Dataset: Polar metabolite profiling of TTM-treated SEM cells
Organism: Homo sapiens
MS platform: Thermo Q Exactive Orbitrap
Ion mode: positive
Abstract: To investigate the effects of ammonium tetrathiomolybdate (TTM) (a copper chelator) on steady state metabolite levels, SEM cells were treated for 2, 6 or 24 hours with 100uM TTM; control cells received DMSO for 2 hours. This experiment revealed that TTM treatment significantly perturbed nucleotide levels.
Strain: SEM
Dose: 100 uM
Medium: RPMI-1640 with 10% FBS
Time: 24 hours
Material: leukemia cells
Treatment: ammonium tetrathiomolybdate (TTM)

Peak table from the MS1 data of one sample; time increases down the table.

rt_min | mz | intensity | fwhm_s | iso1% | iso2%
10.49 | 341.099 | 1.0e5 | 12 | - | -
10.51 | 244.046 | 7.5e5 | 28 | - | -
10.51 | 299.088 | 1.8e5 | 65 | - | -
10.51 | 114.116 | 1.5e5 | 64 | - | -
10.51 | 243.027 | 1.4e5 | 9 | - | -
10.51 | 199.181 | 1.0e5 | 14 | - | -
10.51 | 374.120 | 1.0e5 | 10 | - | -
10.53 | 391.088 | 3.4e5 | 20 | - | -
10.53 | 335.074 | 3.0e5 | 12 | - | -
10.53 | 316.114 | 2.9e5 | 29 | - | -
10.53 | 449.339 | 2.0e5 | 409 | - | -
10.53 | 431.081 | 1.7e5 | 27 | - | -
10.53 | 125.024 | 1.0e5 | 9 | - | -
10.53 | 326.088 | 9.5e4 | 13 | - | -
10.55 | 267.091 | 3.4e5 | 52 | - | -
10.55 | 324.130 | 3.0e5 | 14 | - | -
10.55 | 198.040 | 2.9e5 | 15 | - | -
10.55 | 295.125 | 2.8e5 | 17 | - | -
10.55 | 201.051 | 2.3e5 | 31 | - | -
10.55 | 454.157 | 1.6e5 | 32 | - | -
10.55 | 297.193 | 1.5e5 | 36 | - | -
10.55 | 437.141 | 1.4e5 | 10 | - | -
10.55 | 367.136 | 1.3e5 | 8 | - | -
10.55 | 222.983 | 1.3e5 | 6 | - | -
10.55 | 341.219 | 1.1e5 | 19 | - | -
10.57 | 246.061 | 6.8e5 | 38 | - | -
10.57 | 412.146 | 1.5e5 | 80 | - | -
10.57 | 117.066 | 1.4e5 | 25 | - | -
10.57 | 301.054 | 1.3e5 | 26 | - | -
10.57 | 274.033 | 1.3e5 | 7 | - | -
10.58 | 172.061 | 9.1e5 | 19 | - | -
10.58 | 225.080 | 3.1e5 | 74 | - | -
10.58 | 150.998 | 2.2e5 | 17 | - | -
10.58 | 208.046 | 1.7e5 | 14 | - | -
10.58 | 401.071 | 1.7e5 | 16 | - | -
10.58 | 434.130 | 1.7e5 | 72 | - | -
10.58 | 482.152 | 1.5e5 | 19 | - | -
10.58 | 354.140 | 1.5e5 | 39 | - | -
10.58 | 230.028 | 1.3e5 | 6 | - | -
10.58 | 73.076 | 1.1e5 | 34 | - | -
